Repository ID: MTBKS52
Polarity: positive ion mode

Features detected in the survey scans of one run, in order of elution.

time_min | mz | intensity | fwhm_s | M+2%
13.36 | 100.013 | 2.3e1 | 5 | -
13.36 | 109.527 | 6.1e0 | 5 | -
13.37 | 143.966 | 6.7e1 | 3 | -
13.37 | 570.463 | 1.4e1 | 7 | -
13.37 | 450.399 | 1.0e1 | 4 | -
13.37 | 172.977 | 8.9e0 | 4 | -
13.37 | 103.956 | 6.1e0 | 4 | -
13.38 | 130.959 | 8.4e0 | 3 | -
13.39 | 115.968 | 3.6e1 | 6 | -
13.39 | 137.971 | 2.7e1 | 4 | -
13.40 | 165.990 | 3.4e1 | 9 | -
13.40 | 101.066 | 1.9e1 | 4 | -
13.40 | 144.983 | 1.7e1 | 5 | -
13.40 | 531.460 | 9.1e0 | 5 | -
13.41 | 195.991 | 1.5e1 | 7 | -
13.41 | 562.556 | 8.1e0 | 5 | -
13.42 | 101.003 | 9.1e0 | 5 | -
13.42 | 609.647 | 2.9e0 | 5 | -
13.43 | 108.023 | 1.1e1 | 4 | -
13.43 | 126.978 | 1.1e1 | 4 | -
13.43 | 462.406 | 9.1e0 | 6 | -
13.44 | 143.967 | 6.7e1 | 4 | -
13.44 | 142.996 | 2.2e1 | 5 | -
13.45 | 110.019 | 4.1e1 | 27 | -
13.45 | 100.011 | 1.8e1 | 8 | -
13.45 | 111.974 | 1.2e1 | 4 | -
13.45 | 520.520 | 7.1e0 | 5 | -
13.45 | 174.952 | 5.1e0 | 5 | -
13.45 | 628.565 | 5.1e0 | 7 | -
13.45 | 154.977 | 4.4e1 | 3 | -
13.45 | 435.247 | 7.3e0 | 5 | -
13.46 | 114.012 | 9.6e0 | 4 | -
13.46 | 286.911 | 9.1e0 | 5 | -
13.47 | 137.968 | 2.2e1 | 7 | -
13.48 | 141.000 | 4.9e1 | 4 | -
13.49 | 143.961 | 6.3e1 | 6 | -
13.49 | 443.339 | 2.8e1 | 4 | -
13.49 | 166.961 | 6.2e0 | 5 | -
13.49 | 108.014 | 6.1e0 | 8 | -
13.49 | 295.901 | 4.1e0 | 3 | -
13.50 | 125.963 | 1.3e1 | 8 | -
13.51 | 542.555 | 7.1e0 | 3 | -
13.51 | 109.520 | 6.1e0 | 5 | -
13.52 | 178.993 | 1.8e1 | 4 | -
13.52 | 101.069 | 1.8e1 | 3 | -
13.52 | 588.536 | 7.1e0 | 5 | -
13.53 | 158.964 | 2.5e1 | 6 | -
13.53 | 126.968 | 9.5e0 | 5 | -
13.53 | 100.952 | 5.4e0 | 3 | -
13.53 | 498.492 | 5.1e0 | 5 | -
13.54 | 426.456 | 6.1e0 | 5 | -
13.56 | 182.971 | 8.5e1 | 13 | -
13.56 | 117.962 | 2.1e1 | 14 | -
13.56 | 539.552 | 9.1e0 | 4 | -
13.56 | 664.690 | 6.1e0 | 3 | -
13.56 | 102.029 | 9.1e0 | 4 | -
13.56 | 302.889 | 8.9e0 | 3 | -
13.57 | 451.414 | 4.1e0 | 4 | -
13.57 | 410.794 | 3.0e0 | 4 | -
13.58 | 174.953 | 5.7e0 | 5 | -
13.59 | 101.012 | 1.4e1 | 6 | -
13.61 | 140.997 | 6.5e1 | 5 | -
13.61 | 108.022 | 1.0e1 | 4 | -
13.61 | 130.979 | 9.1e0 | 3 | -
13.61 | 109.963 | 7.1e0 | 5 | -
13.61 | 111.975 | 6.8e0 | 4 | -
13.61 | 111.090 | 3.0e0 | 4 | -
13.62 | 115.966 | 3.2e1 | 5 | -
13.62 | 618.602 | 1.1e1 | 3 | -
13.62 | 100.969 | 8.1e0 | 6 | -
13.63 | 101.505 | 1.3e1 | 8 | -
13.64 | 154.993 | 2.1e1 | 5 | -
13.64 | 100.011 | 2.0e1 | 4 | -
13.64 | 652.635 | 7.1e0 | 5 | -
13.66 | 149.948 | 8.4e0 | 3 | -
13.66 | 112.114 | 5.1e0 | 5 | -
13.67 | 178.995 | 1.7e1 | 4 | -
13.67 | 551.544 | 8.1e0 | 5 | -
13.67 | 124.956 | 7.1e0 | 5 | -
13.67 | 579.563 | 7.1e0 | 5 | -
13.67 | 128.972 | 3.1e0 | 4 | -
13.67 | 113.964 | 3.1e1 | 2 | -
13.67 | 510.493 | 9.9e0 | 4 | -
13.67 | 608.583 | 7.1e0 | 4 | -
13.68 | 111.522 | 6.0e1 | 33 | -
13.68 | 145.959 | 2.6e1 | 3 | -
13.68 | 153.964 | 1.2e1 | 8 | -
13.68 | 522.489 | 1.0e1 | 6 | -
13.69 | 245.881 | 1.7e1 | 4 | -
13.69 | 108.969 | 1.1e1 | 4 | -
13.69 | 155.978 | 9.1e0 | 6 | -
13.69 | 566.541 | 7.1e0 | 3 | -
13.69 | 561.358 | 5.1e0 | 2 | -
13.71 | 313.917 | 1.1e1 | 7 | -
13.71 | 151.984 | 9.1e0 | 6 | -
13.71 | 282.916 | 6.1e0 | 5 | -
13.72 | 183.970 | 1.9e1 | 5 | -
13.72 | 117.964 | 1.3e1 | 4 | -
13.72 | 624.641 | 8.1e0 | 5 | -
13.73 | 156.992 | 1.3e1 | 5 | -
13.73 | 630.596 | 1.0e1 | 5 | -
13.73 | 167.001 | 5.1e0 | 5 | -
13.74 | 182.968 | 8.1e1 | 6 | -
13.74 | 113.017 | 3.8e1 | 20 | -
13.74 | 165.994 | 3.4e1 | 6 | -
13.74 | 137.967 | 2.5e1 | 4 | -
13.76 | 128.957 | 1.3e1 | 4 | -
13.76 | 498.489 | 8.1e0 | 4 | -
13.76 | 441.442 | 4.1e0 | 3 | -
13.78 | 241.885 | 3.5e1 | 3 | -
13.78 | 112.517 | 3.4e1 | 6 | -
13.78 | 154.965 | 3.0e1 | 6 | -
13.78 | 100.016 | 2.3e1 | 7 | -
13.78 | 101.510 | 1.7e1 | 10 | -
13.78 | 512.461 | 1.5e1 | 5 | -
13.78 | 146.987 | 8.3e0 | 3 | -
13.78 | 556.430 | 8.1e0 | 4 | -
13.78 | 178.998 | 2.0e1 | 4 | -
13.79 | 462.397 | 1.0e1 | 4 | -
13.80 | 111.522 | 6.0e1 | 7 | -
13.81 | 101.012 | 1.3e1 | 7 | -
13.82 | 143.965 | 6.9e1 | 3 | -
13.82 | 496.469 | 9.1e0 | 5 | -
13.82 | 108.958 | 8.1e0 | 4 | -
13.83 | 182.971 | 8.1e1 | 8 | -
13.83 | 114.015 | 1.0e1 | 4 | -
13.83 | 138.979 | 2.2e1 | 8 | -
13.83 | 583.580 | 1.3e1 | 3 | -
13.84 | 184.991 | 8.8e1 | 23 | -
13.84 | 707.468 | 7.1e0 | 5 | -
13.86 | 186.986 | 4.8e1 | 5 | -
13.86 | 115.968 | 3.6e1 | 9 | -
13.86 | 642.604 | 7.1e0 | 5 | -
13.87 | 108.020 | 1.0e1 | 13 | -
13.87 | 167.989 | 9.1e0 | 7 | -
13.88 | 101.072 | 2.6e1 | 8 | -
13.88 | 616.603 | 9.1e0 | 4 | -
13.89 | 399.307 | 1.9e1 | 3 | -
13.89 | 302.911 | 8.1e0 | 4 | -
13.89 | 467.485 | 5.6e0 | 4 | -
13.89 | 100.010 | 2.0e1 | 10 | -
13.89 | 156.992 | 1.7e1 | 5 | -
13.90 | 140.999 | 7.0e1 | 8 | -
13.90 | 594.592 | 1.9e1 | 3 | -
13.90 | 117.963 | 1.2e1 | 2 | -
13.90 | 101.962 | 5.8e0 | 8 | -
13.91 | 112.520 | 3.6e1 | 8 | -
13.91 | 154.976 | 3.5e1 | 11 | -
13.91 | 417.252 | 1.0e1 | 4 | -
13.91 | 541.139 | 7.1e0 | 3 | -
13.92 | 512.481 | 1.0e1 | 4 | -
13.93 | 141.985 | 7.1e1 | 7 | -
13.93 | 452.422 | 2.0e1 | 3 | -
13.93 | 101.502 | 1.0e1 | 4 | -
13.94 | 165.994 | 3.2e1 | 9 | -
13.94 | 636.647 | 1.8e1 | 6 | -
13.94 | 183.964 | 1.4e1 | 7 | -
13.94 | 490.431 | 1.1e1 | 5 | -
13.94 | 484.471 | 8.1e0 | 5 | -
13.95 | 143.966 | 6.9e1 | 6 | -
13.95 | 243.890 | 4.4e1 | 9 | -
13.97 | 527.244 | 1.9e1 | 6 | -
13.98 | 522.497 | 1.4e1 | 4 | -
13.98 | 282.904 | 9.0e0 | 4 | -
13.99 | 101.968 | 7.1e0 | 3 | -
13.99 | 270.106 | 2.6e1 | 6 | -
13.99 | 137.970 | 2.5e1 | 4 | -
13.99 | 117.958 | 1.4e1 | 3 | -
14.00 | 115.968 | 3.9e1 | 7 | -
14.00 | 506.253 | 3.4e1 | 5 | -
14.00 | 564.539 | 2.0e1 | 4 | -
14.00 | 525.526 | 1.0e1 | 4 | -
14.01 | 182.966 | 8.7e1 | 6 | -
14.01 | 594.584 | 1.5e1 | 4 | -
14.02 | 110.019 | 3.0e1 | 6 | -
14.02 | 100.014 | 1.4e1 | 4 | -
14.02 | 574.511 | 1.3e1 | 4 | -
14.02 | 313.291 | 1.0e1 | 4 | -
14.03 | 464.444 | 1.5e1 | 8 | -
14.03 | 101.510 | 1.4e1 | 6 | -
14.05 | 465.266 | 9.9e1 | 7 | -
14.05 | 243.896 | 4.6e1 | 5 | -
14.05 | 113.962 | 2.2e1 | 8 | -
14.05 | 588.561 | 1.7e1 | 4 | -
14.05 | 569.597 | 5.1e0 | 3 | -
14.05 | 478.443 | 2.0e1 | 5 | -
14.05 | 494.466 | 1.7e1 | 5 | -
14.05 | 549.522 | 8.4e0 | 4 | -
14.06 | 141.985 | 6.8e1 | 4 | -
14.06 | 223.991 | 5.7e1 | 5 | -
14.07 | 539.199 | 6.6e1 | 5 | -
14.09 | 286.921 | 9.7e0 | 3 | -
14.09 | 650.635 | 9.1e0 | 7 | -
14.10 | 125.981 | 1.2e1 | 4 | -
14.10 | 707.488 | 9.1e0 | 4 | -
14.11 | 139.994 | 9.8e1 | 5 | -
14.11 | 184.991 | 8.8e1 | 17 | -
14.11 | 483.274 | 4.3e1 | 7 | -
14.11 | 534.506 | 1.7e1 | 5 | -
14.11 | 256.911 | 1.3e1 | 4 | -
